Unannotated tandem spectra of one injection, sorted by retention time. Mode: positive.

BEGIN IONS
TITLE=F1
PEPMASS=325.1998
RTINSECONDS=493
83.0914 415
153.1249 247
185.1354 175
195.0804 265
197.2253 66
213.0498 235
215.0974 385
256.2040 295
256.2398 247
256.2672 999
257.2717 253
267.2690 391
270.1362 313
271.7826 108
285.2760 530
303.2614 259
304.7573 132
305.2886 379
323.3105 241
325.2008 716
END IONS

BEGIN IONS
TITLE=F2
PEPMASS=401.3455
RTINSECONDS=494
109.0995 523
133.1010 464
138.1389 952
145.0933 607
163.0766 666
177.1221 738
184.1074 726
191.1109 440
213.1536 631
223.1604 678
267.2704 488
271.2148 464
285.1829 297
288.2358 309
299.1485 607
305.1948 262
313.2159 393
341.2512 999
364.2880 345
366.3392 488
381.2958 357
383.3275 738
385.2957 928
399.2944 738
399.3391 738
399.3592 738
END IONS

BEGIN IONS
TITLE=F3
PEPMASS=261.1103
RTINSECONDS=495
260.0910 96
261.0736 159
261.1068 999
261.3634 40
END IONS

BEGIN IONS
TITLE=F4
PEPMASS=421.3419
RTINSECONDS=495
123.1207 381
124.1207 564
151.1507 488
161.0966 229
177.1073 320
179.0994 434
180.9949 999
190.2301 282
203.1862 229
221.1507 389
223.1302 366
227.1312 557
241.2117 305
243.2087 366
251.0524 290
269.2423 282
285.2232 305
311.2185 404
311.2452 305
319.2007 236
324.2878 496
325.2779 221
351.3077 259
359.3325 274
360.2841 206
365.3137 396
368.9721 160
383.3287 244
384.1003 213
401.3362 267
403.3454 396
405.3431 434
405.3859 251
407.3658 267
419.2817 274
419.3183 320
END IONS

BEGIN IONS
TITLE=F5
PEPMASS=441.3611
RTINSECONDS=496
97.1054 56
111.0804 48
121.0990 56
125.1345 56
137.1227 83
159.1024 81
165.1758 104
173.1187 87
173.1431 56
183.1048 68
185.1327 69
188.1509 60
191.1557 66
195.2040 51
200.1370 51
204.1429 61
219.1336 92
221.1803 66
233.1949 55
234.1639 55
235.1660 54
248.1684 53
287.1733 63
287.2484 55
298.8586 60
302.2056 48
302.2404 55
338.2621 55
397.3279 55
405.4024 51
421.3500 56
422.3626 96
439.2253 56
439.2757 98
439.3587 999
441.3606 206
END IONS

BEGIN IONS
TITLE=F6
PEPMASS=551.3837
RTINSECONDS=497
95.0786 58
100.0362 55
109.0988 76
110.0590 98
165.0844 47
226.2266 94
249.1119 53
251.1198 68
252.1055 47
261.1275 73
269.1404 32
279.2268 93
323.2403 43
368.3312 61
383.3340 55
475.2761 50
501.4362 33
529.5370 61
542.7109 19
548.4297 65
549.3109 57
549.3553 72
551.3873 999
END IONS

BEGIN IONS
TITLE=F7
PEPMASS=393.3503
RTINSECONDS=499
83.0734 142
83.0874 258
97.0990 505
109.0981 241
111.0724 182
121.1031 227
139.1483 224
144.9827 142
157.0888 82
159.1214 244
185.0795 105
198.0755 156
201.1645 309
213.1250 136
213.1709 102
215.1851 148
239.1624 145
240.1974 102
253.2017 201
279.2305 108
279.2814 165
281.2086 165
281.2296 102
289.2717 91
295.2465 204
297.2433 105
309.2362 139
309.2634 74
312.2772 114
335.3318 91
336.8791 136
337.0902 153
338.4104 57
373.2639 102
373.3092 85
393.3520 999
END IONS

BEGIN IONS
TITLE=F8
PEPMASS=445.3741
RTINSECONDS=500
109.0964 148
111.1163 186
119.0834 186
147.1149 183
159.1258 441
160.1158 317
176.1183 169
179.0598 158
179.1664 169
185.1079 169
188.1128 186
199.1521 217
221.1739 265
258.0515 145
259.1892 165
269.1982 155
283.2344 190
287.2124 172
294.2339 172
303.3104 162
315.2301 214
325.2320 214
339.2531 141
380.3311 217
381.3494 496
403.2886 203
407.3476 165
409.2725 148
409.3484 324
410.3524 224
411.3394 152
425.4365 186
427.3486 999
428.3582 162
429.3784 341
443.3304 665
END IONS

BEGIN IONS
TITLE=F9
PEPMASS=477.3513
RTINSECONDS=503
111.0456 72
136.0780 121
171.0544 63
193.0978 66
209.1218 50
221.1118 31
234.2115 17
295.2647 27
337.1050 47
365.1645 40
375.3105 29
385.2642 53
425.2893 70
437.3288 220
443.3397 73
459.3073 64
461.3715 50
474.3819 60
475.3936 60
477.3577 999
END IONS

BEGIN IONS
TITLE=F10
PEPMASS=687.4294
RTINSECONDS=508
177.0012 137
179.0323 183
207.0275 205
221.0020 173
223.0254 245
225.0034 127
225.0411 254
241.0337 89
248.9997 345
251.0173 320
267.0169 86
279.0173 172
283.0070 102
295.0044 132
297.0254 999
315.0233 476
353.0900 140
369.0852 119
371.0978 250
372.0873 119
427.1583 203
428.1421 163
428.1774 94
441.3167 84
481.1940 160
482.2165 110
483.1364 86
483.2110 267
484.2248 226
509.2657 124
539.2842 99
557.2819 175
611.3647 126
613.3519 417
614.3116 85
614.3746 136
END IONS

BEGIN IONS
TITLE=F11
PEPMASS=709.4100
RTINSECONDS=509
87.0484 79
115.0672 66
117.0907 89
159.0861 64
175.1318 137
211.1009 76
217.1715 62
219.2114 64
233.1133 60
255.1336 76
257.1456 93
281.2120 74
288.1440 80
337.1111 100
337.9862 62
358.2028 64
365.0207 62
365.1422 148
369.2801 70
397.2879 70
423.1854 110
427.1919 60
429.3252 91
453.2341 76
505.2593 100
519.3696 62
521.2036 70
523.1997 64
577.2771 80
653.3477 80
670.4374 76
706.4259 62
707.2862 211
707.3903 999
707.4717 448
709.4142 588
END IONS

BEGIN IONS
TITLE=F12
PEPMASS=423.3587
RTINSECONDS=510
82.9696 161
82.9910 225
95.0738 137
97.0837 198
145.1013 221
159.1113 158
160.1212 218
163.1230 208
163.1534 178
175.1609 221
177.1628 161
179.1770 292
180.9942 432
191.1822 161
205.1865 278
206.1559 168
207.1366 178
217.1779 168
219.1645 168
230.1461 211
231.2041 235
235.1724 154
259.2414 292
269.2273 282
293.1269 161
293.2475 171
295.2981 141
297.2335 141
311.1086 228
327.2502 379
341.2892 158
405.3406 225
406.3603 275
408.3186 178
421.3898 201
423.3590 999
END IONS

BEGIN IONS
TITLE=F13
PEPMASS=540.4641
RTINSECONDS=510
83.0532 282
95.0458 489
99.0454 448
102.9733 269
110.1012 303
119.0902 365
125.1080 324
127.0786 461
133.0747 427
133.1048 234
138.0904 812
139.0684 344
156.1039 737
162.1338 496
171.0587 399
174.1099 964
175.1097 324
176.1495 317
184.0972 393
210.1958 338
245.1050 399
261.2201 344
282.2917 957
301.3118 634
306.0445 234
337.0630 351
353.2578 282
378.3600 248
444.3706 282
474.4567 296
519.3936 248
522.4243 999
525.4118 310
537.4105 310
537.5433 331
538.4340 248
END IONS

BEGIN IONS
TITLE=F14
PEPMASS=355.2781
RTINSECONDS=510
97.0983 999
222.0490 951
238.2748 856
317.2167 619
346.7467 381
353.2862 880
END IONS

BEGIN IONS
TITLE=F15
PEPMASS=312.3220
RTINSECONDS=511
149.0339 142
149.0551 97
177.1292 85
212.1882 167
254.0009 45
293.2897 156
310.1273 71
312.3220 999
END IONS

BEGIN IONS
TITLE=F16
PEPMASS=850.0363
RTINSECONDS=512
139.0538 154
170.1295 118
173.1551 118
202.1627 137
213.1160 178
213.1508 121
228.1665 137
237.1479 192
237.9367 201
240.0291 137
246.8970 142
247.1403 118
248.9034 154
289.1691 156
292.2259 123
292.9272 144
337.9450 140
349.2429 118
359.9273 123
383.2216 142
454.9308 154
539.3029 123
543.9734 178
561.9623 130
563.9580 192
583.9801 125
601.3471 149
675.9959 331
691.4062 159
695.9968 154
744.3981 144
807.8926 327
807.9931 999
809.0139 215
847.4751 144
850.0471 360
END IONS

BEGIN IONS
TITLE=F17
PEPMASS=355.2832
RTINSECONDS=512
135.0898 494
173.1095 588
303.1937 447
308.2063 506
311.1947 388
349.9459 999
END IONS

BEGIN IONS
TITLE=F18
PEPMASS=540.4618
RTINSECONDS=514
91.0517 66
99.0457 75
113.0696 72
115.0780 95
121.0658 82
121.0845 129
139.0749 57
156.0432 72
156.1081 103
174.1201 82
187.1376 84
189.1102 95
245.1116 78
250.2494 84
277.2196 61
279.1992 54
281.2096 99
282.2805 73
283.2889 73
295.2918 67
297.2428 67
298.2167 55
298.2671 55
378.2893 77
395.2722 54
407.3336 61
463.3121 85
481.2364 78
505.4614 61
514.5248 72
523.4645 103
537.3591 85
537.4158 93
537.5177 69
537.5452 115
540.4592 999
END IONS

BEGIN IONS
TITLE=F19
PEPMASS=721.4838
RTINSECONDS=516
84.0949 60
117.0691 61
159.1115 78
177.1141 49
211.0875 84
227.0917 55
263.2405 49
282.2678 50
303.2383 50
307.2590 50
316.2914 46
335.1574 52
377.2658 50
396.2212 57
399.2203 45
410.1412 47
425.2552 45
429.3853 61
435.2157 47
437.2196 104
454.3272 52
456.2366 65
477.3383 42
495.3789 45
521.2440 45
533.3416 49
533.4073 96
534.3356 50
542.4948 44
617.4487 51
638.5794 54
693.4291 53
718.5031 80
719.4702 65
719.5146 111
721.4891 999
END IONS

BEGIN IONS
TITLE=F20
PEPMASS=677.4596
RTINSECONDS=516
183.1035 57
185.1554 59
192.1172 55
195.0721 59
211.0895 86
212.0879 49
213.1688 80
223.1320 61
227.0063 55
227.0997 121
230.1887 51
233.1752 68
239.1344 77
283.1910 87
283.2198 49
293.1995 53
297.1541 71
298.2406 57
301.2206 64
337.1011 133
345.2022 49
365.1050 120
365.1379 143
366.0340 56
366.1369 72
421.1966 117
484.3828 53
505.3269 53
505.3611 51
506.3826 60
550.3209 54
657.4873 51
674.4492 79
674.5561 67
675.5266 71
677.4547 999
END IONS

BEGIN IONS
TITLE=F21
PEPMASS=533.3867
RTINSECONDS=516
97.1056 17
110.1000 31
193.0763 23
198.1404 27
207.8946 18
231.0589 24
239.1369 26
249.1133 19
252.1102 24
253.1690 28
253.2151 15
269.1387 7
296.0030 26
333.1562 21
335.2872 26
357.2321 30
447.2929 14
469.3592 23
484.4716 11
505.4268 17
514.4122 17
517.3777 25
531.3395 12
531.3986 44
531.4339 27
533.3820 999
END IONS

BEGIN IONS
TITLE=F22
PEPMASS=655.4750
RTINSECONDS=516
93.0724 290
95.0892 313
171.0944 221
183.1224 189
189.1175 410
217.1095 189
226.2295 304
227.1305 571
239.2416 235
256.1876 249
267.2527 331
271.1649 175
275.0643 258
297.1108 175
308.2442 203
315.2945 295
323.1626 304
337.1039 447
343.2365 359
353.2705 212
374.2079 175
381.2238 548
382.2418 313
399.1852 336
399.2339 875
400.1806 170
401.2224 212
467.3812 819
468.3639 336
483.3668 999
483.4055 262
637.4601 331
638.4573 281
653.2552 272
653.4008 249
655.4791 350
END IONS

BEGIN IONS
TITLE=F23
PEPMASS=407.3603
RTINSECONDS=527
97.1069 165
107.0911 296
119.0831 188
121.0744 142
121.0999 149
161.1299 152
163.1406 67
173.1387 198
175.1580 160
188.1491 90
189.1640 121
199.1513 85
203.1740 533
215.1602 31
217.1927 209
227.2424 111
268.2595 57
269.2210 162
271.2372 116
275.2685 93
279.2114 85
297.2743 95
323.1501 85
324.2611 116
337.2846 147
339.2029 118
391.3427 31
405.2916 77
405.3307 95
407.3627 999
END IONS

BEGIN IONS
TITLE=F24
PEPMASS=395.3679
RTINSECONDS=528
93.0660 112
95.0849 119
121.0951 108
123.0956 112
123.1206 159
126.9981 132
135.1098 130
139.1118 335
145.1059 128
145.1162 137
148.1110 110
155.0742 161
159.1204 247
173.1193 108
177.0886 115
177.1360 110
197.1134 141
200.1577 108
201.1628 130
224.0988 108
240.1708 115
255.2122 146
275.2696 110
281.2080 112
282.2083 112
285.2598 126
323.2555 139
337.2583 170
337.2862 112
338.2795 110
350.2936 110
376.3155 135
378.3354 126
393.2675 117
393.3290 818
395.3665 999
END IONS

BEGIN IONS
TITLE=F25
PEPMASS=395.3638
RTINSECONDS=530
95.0845 105
96.0922 213
97.0584 148
107.0896 75
109.1050 146
113.0840 142
129.0685 131
131.0630 170
133.0927 118
145.1071 112
151.1468 110
157.1281 125
161.1317 176
163.1451 140
174.0833 118
175.1388 84
185.1262 129
195.1241 120
200.1471 140
212.1520 107
229.1739 82
239.1702 110
241.1760 125
255.2375 105
261.2301 88
275.2744 118
313.1501 84
313.3018 82
329.3311 144
329.7382 101
337.0970 88
338.3394 86
393.1321 82
393.2914 118
393.3109 107
395.3618 999
END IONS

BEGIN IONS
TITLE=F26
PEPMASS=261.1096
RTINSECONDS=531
243.1685 45
261.1076 999
END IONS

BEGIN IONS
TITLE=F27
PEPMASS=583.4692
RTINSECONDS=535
87.0388 150
97.0989 175
135.8414 145
149.1370 114
155.1466 109
164.1553 117
201.1596 248
255.1999 234
256.2614 103
264.2442 134
269.2064 131
271.2340 136
279.1154 109
287.2305 173
315.2971 209
353.1231 142
365.1882 117
396.2447 200
397.3917 122
405.3310 120
411.3438 259
412.3677 147
414.3388 117
415.3163 147
423.2177 106
423.3552 999
424.3526 331
507.3190 131
541.9724 134
554.4282 136
562.5161 189
564.5330 117
565.3661 142
568.2645 122
580.3000 114
583.4629 565
END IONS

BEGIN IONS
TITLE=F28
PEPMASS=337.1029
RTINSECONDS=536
110.0071 12
114.0840 63
139.1184 35
157.0293 52
173.0171 31
303.3178 34
335.1866 27
337.1028 999
END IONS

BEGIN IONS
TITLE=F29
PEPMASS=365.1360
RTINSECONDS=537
91.0485 38
100.0649 38
123.1192 40
142.1254 39
145.1873 32
180.9824 16
182.8705 18
185.0506 14
221.2127 36
243.1099 41
287.1880 10
363.3129 67
365.1307 999
END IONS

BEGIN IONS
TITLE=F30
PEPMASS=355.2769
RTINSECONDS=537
93.0687 344
149.1106 637
165.1554 999
227.1166 913
257.2332 878
339.2216 861
351.6640 258
END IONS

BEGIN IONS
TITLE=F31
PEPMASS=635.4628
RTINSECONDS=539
99.0525 280
122.9979 191
147.1228 329
203.1098 227
205.1116 268
211.0967 374
243.1999 118
247.1158 256
268.1916 65
272.2729 114
279.1630 142
283.2616 215
295.3092 158
297.2298 118
319.1434 158
325.2079 219
349.2246 171
353.2760 264
375.2759 272
381.1761 207
421.3394 138
467.3594 171
557.4357 73
564.9933 191
577.3555 162
578.0554 81
617.1825 118
617.4460 240
618.4492 410
624.7451 97
626.6019 142
632.4164 93
633.4761 508
633.5565 85
635.4650 999
END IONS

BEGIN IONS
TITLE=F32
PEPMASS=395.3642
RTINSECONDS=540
107.0886 136
111.1204 77
112.1155 125
121.0712 103
123.1128 226
125.1281 81
133.0964 121
145.0993 145
151.1597 198
159.1162 162
180.1496 116
188.1585 132
193.0027 90
195.1089 68
199.1396 143
203.1833 119
205.0418 81
213.1525 156
215.1532 105
228.1776 123
255.2109 66
299.2327 119
299.2682 103
333.2560 101
339.1861 72
343.2022 123
378.3692 44
379.3446 59
393.2359 70
393.2960 112
395.3636 999
END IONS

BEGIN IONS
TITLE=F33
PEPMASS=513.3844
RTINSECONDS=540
119.0839 369
165.1180 293
175.1366 364
183.0573 168
189.1345 619
189.1669 337
190.1596 190
191.1729 999
203.1731 271
204.1880 255
215.1836 271
217.1013 185
227.1766 212
239.1835 217
250.1891 250
263.0499 147
263.2047 624
264.2051 331
275.1507 282
277.2081 201
283.2198 136
312.1937 266
314.2609 255
325.2734 255
393.3210 217
393.3551 223
397.2846 179
416.2136 228
452.3137 136
453.3057 261
453.3774 342
459.3918 185
510.3852 174
511.2946 244
511.3998 228
511.4627 266
END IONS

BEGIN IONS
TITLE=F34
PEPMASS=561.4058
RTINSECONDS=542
109.0992 954
137.1086 651
209.1197 848
218.1759 863
234.1786 636
241.1823 999
245.1854 394
250.2492 409
262.2493 605
263.1738 621
263.2195 363
289.1350 575
303.1870 636
305.1736 711
319.1902 545
373.2401 984
378.3676 666
413.3596 923
418.3354 681
431.3351 394
514.4686 242
532.4882 545
543.4101 303
544.4647 772
556.4827 545
558.1815 318
END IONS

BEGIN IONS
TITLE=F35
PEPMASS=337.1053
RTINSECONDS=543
109.1007 954
163.1557 850
165.0856 999
298.2502 209
321.3098 492
322.3015 910
335.2170 254
END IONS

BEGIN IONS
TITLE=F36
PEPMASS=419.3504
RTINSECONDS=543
153.0548 999
205.1273 154
239.8685 203
251.1973 115
268.2376 112
337.1080 171
357.3463 98
382.9073 84
403.3477 119
416.2784 140
417.2475 154
417.3242 129
417.4226 178
END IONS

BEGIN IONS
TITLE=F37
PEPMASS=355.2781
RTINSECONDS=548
297.1624 131
303.2610 99
355.2824 999
END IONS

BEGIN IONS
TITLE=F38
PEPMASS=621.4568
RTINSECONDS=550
167.0391 45
174.1277 37
179.1112 39
190.1067 33
199.1571 32
208.9577 25
211.1015 35
212.0976 53
240.1579 33
241.1885 51
245.9260 25
261.1598 29
264.1518 30
275.2143 32
283.2412 42
287.9302 33
291.2018 36
296.9421 30
307.2469 26
311.2112 26
331.9571 53
335.1799 42
358.2802 26
371.9722 28
388.3189 37
413.9880 27
424.2307 32
433.3065 27
433.3411 42
455.9812 60
587.1924 42
603.5392 33
604.4989 32
619.4320 82
619.4785 57
621.4503 999
END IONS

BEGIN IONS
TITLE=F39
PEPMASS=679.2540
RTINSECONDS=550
94.0773 101
163.0696 88
173.1106 114
207.0989 83
212.0425 68
233.0865 89
248.2234 83
259.9015 98
267.1331 81
291.0832 78
294.2465 63
323.3014 66
335.1855 116
337.1020 435
338.0968 99
345.2477 73
358.1992 74
362.2223 99
365.1409 999
366.1155 106
366.1400 93
367.1529 93
392.2783 89
395.2569 74
411.3739 112
460.3968 104
523.3987 117
540.4285 69
640.0197 63
643.4095 207
644.4008 159
645.4603 69
675.5597 66
677.2928 86
677.4672 134
677.5741 73
END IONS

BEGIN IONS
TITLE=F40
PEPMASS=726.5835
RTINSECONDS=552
117.0919 75
172.1358 53
175.1179 68
241.2032 61
248.2195 52
250.2650 54
251.1976 60
262.1711 55
262.2524 999
263.2286 105
263.2582 353
264.2581 75
280.2766 182
281.2700 58
284.2954 147
305.1553 71
316.2145 64
322.1719 64
388.2588 65
440.1833 54
451.2865 58
499.2782 55
546.5247 285
547.5260 150
564.5341 63
665.5331 59
686.4363 57
690.5084 63
708.5818 307
709.5784 204
723.5415 74
723.5565 70
724.5477 106
724.6019 126
724.7270 58
726.5776 515
END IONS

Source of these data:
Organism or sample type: Homo sapiens
Mass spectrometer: maXis
Sample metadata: material: skin swab; treatment: decomposition of donor body outdoors; clinical group: deceased; method: reverse phase C18, positive ESI, maXis II; extract: 80% methanol
Dataset: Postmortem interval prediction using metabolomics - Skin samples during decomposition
